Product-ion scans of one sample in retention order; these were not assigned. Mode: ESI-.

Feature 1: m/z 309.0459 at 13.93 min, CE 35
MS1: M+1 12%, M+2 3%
{"peak_list": [[129.060, 10], [132.944, 36], [144.997, 11], [160.989, 9], [175.062, 7], [179.009, 10], [180.952, 9], [213.074, 5], [256.119, 6], [257.089, 93], [274.215, 8], [275.106, 100], [289.985, 3], [291.061, 69]]}

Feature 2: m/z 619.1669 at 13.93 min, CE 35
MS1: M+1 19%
{"peak_list": [[309.065, 10], [310.284, 6], [311.118, 3], [411.280, 8], [429.290, 95], [453.278, 11], [471.330, 36], [525.366, 8], [543.331, 58], [569.168, 3], [575.320, 6], [587.302, 100], [600.145, 4], [601.342, 34]]}

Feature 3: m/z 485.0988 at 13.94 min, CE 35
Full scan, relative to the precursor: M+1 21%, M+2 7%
{"peak_list": [[199.059, 4], [272.698, 2], [275.055, 2], [307.265, 1], [309.168, 37], [341.101, 5], [351.154, 100], [352.943, 2], [383.382, 2], [405.487, 2], [424.796, 2], [438.224, 2], [467.133, 12]]}

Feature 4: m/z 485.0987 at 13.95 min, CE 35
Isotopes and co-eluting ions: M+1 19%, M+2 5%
{"peak_list": [[175.183, 2], [209.163, 1], [265.269, 1], [293.231, 2], [303.100, 2], [309.226, 82], [339.089, 1], [351.188, 100], [353.002, 2], [383.155, 8], [405.354, 2], [440.955, 1], [466.994, 7]]}

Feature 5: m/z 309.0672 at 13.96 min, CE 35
{"peak_list": [[129.049, 8], [132.986, 46], [145.017, 8], [160.987, 10], [174.962, 6], [179.105, 7], [181.009, 9], [213.134, 4], [256.095, 5], [257.063, 86], [274.319, 11], [275.213, 100], [290.243, 7], [291.064, 62]]}

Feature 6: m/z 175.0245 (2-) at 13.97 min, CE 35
{"peak_list": [[58.953, 2], [70.957, 8], [72.939, 2], [84.901, 3], [86.923, 1], [100.989, 3], [113.000, 7], [114.841, 100], [126.986, 3], [130.910, 3]]}

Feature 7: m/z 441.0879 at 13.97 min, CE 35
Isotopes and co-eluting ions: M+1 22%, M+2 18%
{"peak_list": [[131.020, 2], [175.152, 6], [193.038, 3], [197.113, 3], [273.292, 3], [309.172, 6], [325.083, 4], [327.192, 4], [337.308, 3], [351.309, 15], [379.100, 79], [397.219, 100], [405.080, 8], [423.075, 11]]}

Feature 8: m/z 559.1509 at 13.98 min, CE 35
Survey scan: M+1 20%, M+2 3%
{"peak_list": [[169.112, 73], [181.050, 29], [304.897, 32], [309.136, 22], [321.084, 96], [339.341, 46], [428.932, 35], [441.480, 33], [443.097, 13], [496.987, 32], [523.255, 100], [540.806, 34], [541.514, 56]]}

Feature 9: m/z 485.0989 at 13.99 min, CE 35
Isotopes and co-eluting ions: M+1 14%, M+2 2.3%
{"peak_list": [[309.022, 21], [310.967, 2], [318.960, 4], [322.905, 4], [351.147, 100], [360.069, 2], [381.386, 2], [383.139, 25], [400.939, 3], [423.437, 2], [439.073, 2], [441.196, 2], [465.280, 2], [467.285, 8]]}

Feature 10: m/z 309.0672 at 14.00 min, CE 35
{"peak_list": [[129.025, 6], [132.954, 53], [145.041, 10], [160.932, 9], [174.968, 7], [179.013, 9], [181.098, 8], [213.185, 4], [256.071, 6], [257.153, 84], [274.192, 7], [275.081, 100], [290.204, 6], [291.064, 58]]}

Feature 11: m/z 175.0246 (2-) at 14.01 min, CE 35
{"peak_list": [[58.912, 2], [70.971, 9], [72.895, 2], [84.987, 5], [86.986, 3], [100.969, 3], [112.977, 9], [114.864, 100], [126.866, 1], [130.959, 4]]}

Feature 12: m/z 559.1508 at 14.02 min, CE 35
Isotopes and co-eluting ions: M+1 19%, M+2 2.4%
{"peak_list": [[174.980, 11], [275.172, 17], [309.069, 31], [339.247, 100], [341.012, 9], [348.807, 19], [382.677, 10], [397.354, 10], [429.136, 14], [451.041, 22], [482.764, 10], [499.244, 17], [526.150, 10], [541.235, 9]]}

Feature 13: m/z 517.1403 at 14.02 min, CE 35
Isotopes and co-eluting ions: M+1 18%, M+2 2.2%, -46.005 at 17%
{"peak_list": [[300.812, 43], [303.344, 3], [307.297, 68], [339.375, 7], [401.411, 5], [429.182, 100], [430.061, 8], [437.398, 5], [442.210, 23]]}

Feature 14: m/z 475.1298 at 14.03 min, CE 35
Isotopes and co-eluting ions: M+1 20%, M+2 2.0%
{"peak_list": [[175.023, 38], [225.085, 26], [227.078, 28], [302.985, 29], [337.361, 86], [340.972, 29], [355.246, 26], [357.202, 16], [385.238, 100], [395.123, 50], [413.424, 31], [415.235, 62], [431.206, 79], [457.159, 18]]}

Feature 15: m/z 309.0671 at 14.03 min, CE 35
{"peak_list": [[114.963, 3], [128.956, 9], [132.918, 61], [145.064, 10], [161.029, 8], [175.076, 9], [179.080, 8], [181.063, 10], [213.109, 6], [257.107, 100], [274.089, 5], [275.105, 96], [290.161, 5], [291.122, 70]]}

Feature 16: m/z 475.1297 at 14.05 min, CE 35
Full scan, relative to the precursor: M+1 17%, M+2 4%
{"peak_list": [[132.869, 48], [175.144, 100], [209.072, 34], [210.149, 47], [242.979, 49], [264.911, 31], [269.086, 33], [302.958, 30], [329.026, 25], [339.216, 71], [363.182, 25], [384.912, 27], [429.440, 64], [457.126, 69]]}

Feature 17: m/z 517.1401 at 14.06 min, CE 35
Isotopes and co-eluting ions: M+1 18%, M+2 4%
{"peak_list": [[213.166, 3], [235.106, 8], [256.981, 13], [296.255, 8], [307.277, 21], [309.138, 10], [341.112, 15], [358.959, 5], [401.262, 2], [411.274, 19], [425.064, 7], [429.135, 100], [471.237, 4], [498.783, 2]]}

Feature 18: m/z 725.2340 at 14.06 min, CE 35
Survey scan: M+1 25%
{"peak_list": [[383.140, 100], [383.773, 1], [575.460, 1], [707.136, 1]]}

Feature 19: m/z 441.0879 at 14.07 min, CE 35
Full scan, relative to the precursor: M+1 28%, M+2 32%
{"peak_list": [[149.032, 8], [175.017, 75], [192.982, 24], [251.173, 7], [265.076, 8], [305.067, 19], [309.117, 14], [329.228, 6], [345.212, 13], [379.210, 98], [381.288, 5], [397.118, 100], [421.986, 10], [423.212, 32]]}

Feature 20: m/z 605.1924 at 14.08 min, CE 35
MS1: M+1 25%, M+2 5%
{"peak_list": [[215.126, 4], [265.136, 14], [283.118, 10], [317.083, 9], [329.218, 4], [397.304, 10], [415.268, 23], [472.328, 6], [511.287, 4], [529.193, 4], [544.207, 5], [545.287, 7], [573.243, 100], [587.331, 7]]}

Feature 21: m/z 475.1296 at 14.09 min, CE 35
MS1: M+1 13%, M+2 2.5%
{"peak_list": [[132.909, 100], [175.228, 29], [189.183, 11], [241.077, 8], [295.359, 17], [296.772, 11], [359.054, 12], [370.883, 27], [376.928, 11], [385.209, 31], [427.362, 9], [429.242, 9], [431.132, 23], [457.473, 9]]}

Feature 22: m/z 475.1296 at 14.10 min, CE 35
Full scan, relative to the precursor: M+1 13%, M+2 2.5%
{"peak_list": [[210.032, 25], [285.022, 100], [300.208, 75], [338.219, 36], [340.050, 32], [341.104, 29], [341.943, 50], [347.399, 38], [355.208, 39], [361.104, 31], [372.022, 26], [396.373, 21], [457.220, 39], [457.957, 53]]}

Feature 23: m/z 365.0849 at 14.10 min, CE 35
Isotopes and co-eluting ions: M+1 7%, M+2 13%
{"peak_list": [[114.968, 2], [143.035, 1], [145.164, 1], [174.984, 61], [189.002, 100], [235.022, 1], [244.057, 1], [249.153, 1], [305.140, 4], [306.885, 2], [329.165, 1], [333.035, 2], [346.914, 5]]}

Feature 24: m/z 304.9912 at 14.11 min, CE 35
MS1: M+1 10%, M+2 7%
{"peak_list": [[114.930, 8], [132.925, 100], [245.026, 1]]}

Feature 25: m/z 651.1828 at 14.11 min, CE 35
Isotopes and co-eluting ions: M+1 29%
{"peak_list": [[325.099, 41], [328.970, 30], [347.048, 73], [350.875, 33], [381.253, 31], [385.279, 79], [474.838, 72], [503.214, 30], [517.168, 89], [543.278, 34], [547.206, 43], [552.764, 100], [571.239, 68], [633.182, 86]]}

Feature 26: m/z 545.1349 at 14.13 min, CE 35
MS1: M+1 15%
{"peak_list": [[202.967, 6], [273.093, 26], [333.114, 51], [336.816, 4], [351.250, 38], [355.067, 4], [369.181, 5], [386.881, 6], [413.073, 63], [415.742, 3], [417.223, 6], [431.087, 100], [432.193, 6], [527.557, 6]]}

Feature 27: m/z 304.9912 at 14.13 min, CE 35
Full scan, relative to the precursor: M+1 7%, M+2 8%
{"peak_list": [[114.998, 7], [132.929, 100], [245.061, 1]]}

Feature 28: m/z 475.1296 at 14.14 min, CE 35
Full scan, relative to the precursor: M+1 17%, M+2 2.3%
{"peak_list": [[134.173, 45], [241.089, 33], [254.779, 50], [266.088, 22], [295.089, 63], [358.282, 20], [371.208, 31], [386.426, 25], [388.200, 65], [402.370, 26], [429.913, 36], [439.234, 71], [457.900, 100], [458.512, 29]]}

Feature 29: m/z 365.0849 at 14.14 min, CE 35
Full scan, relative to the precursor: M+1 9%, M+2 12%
{"peak_list": [[132.919, 2], [143.176, 1], [174.934, 58], [189.087, 100], [192.860, 2], [249.163, 2], [303.292, 2], [304.971, 10], [319.057, 1], [347.195, 7]]}

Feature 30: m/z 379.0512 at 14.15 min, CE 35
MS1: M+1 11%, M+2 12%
{"peak_list": [[133.026, 38], [189.107, 4], [193.035, 8], [203.046, 100], [206.979, 3], [243.197, 4], [247.100, 6], [263.197, 3], [274.831, 5], [289.329, 3], [317.081, 3], [318.975, 28], [341.147, 7], [361.108, 29]]}

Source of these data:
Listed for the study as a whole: Petroselinum crispum, blank sample
MS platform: LTQ-FT (Thermo Fisher Scientific)
Run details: treatment: cultivation shelf grown, 15N labeled; tissue: shoot; organism: Petroselinum crispum; cultivar: Paramount
Study: LC-MS analysis of parsley
